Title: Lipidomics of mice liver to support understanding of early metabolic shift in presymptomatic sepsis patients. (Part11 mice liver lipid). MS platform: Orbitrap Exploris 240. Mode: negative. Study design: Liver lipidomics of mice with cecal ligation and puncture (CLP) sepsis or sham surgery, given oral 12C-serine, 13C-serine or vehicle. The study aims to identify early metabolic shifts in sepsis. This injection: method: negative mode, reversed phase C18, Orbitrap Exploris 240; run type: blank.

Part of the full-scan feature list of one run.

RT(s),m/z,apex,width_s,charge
525,706.759,3.8e4,16,-
525,616.839,2.6e4,15,-
525,530.807,2.4e4,7,-
526,619.786,2.9e4,15,-
526,656.808,2.9e4,12,-
526,253.960,2.6e4,18,-
527,848.746,2.8e4,21,-
527,217.850,2.5e4,16,-
528,297.003,2.9e4,10,-
528,301.863,2.5e4,6,-
529,206.855,3.1e4,11,-
529,440.828,2.6e4,5,-
530,424.843,3.3e4,31,-
530,306.858,3.5e4,34,-
530,612.828,2.5e4,13,-
532,790.783,3.6e4,25,-
533,476.853,3.2e4,8,-
533,842.732,2.6e4,7,-
533,227.493,2.5e4,12,-
534,774.745,3.3e4,34,-
534,384.935,2.8e4,9,-
534,578.794,2.6e4,8,-
534,299.919,3.1e4,11,-
535,257.955,3.6e4,21,-
535,391.888,3.0e4,16,-
535,300.003,2.9e4,7,-
536,528.863,3.9e4,25,-
536,452.845,2.6e4,16,-
536,504.804,3.7e4,37,-
536,836.778,3.1e4,11,-
536,347.020,2.6e4,11,-
537,618.786,3.3e4,6,-
538,452.863,3.8e4,157,-
538,764.782,3.6e4,21,-
538,326.904,3.0e4,33,-
539,493.112,2.8e4,6,-
539,227.496,2.4e4,8,-
540,450.845,2.9e4,9,-
540,616.839,2.8e4,9,-
540,284.950,3.0e4,17,-
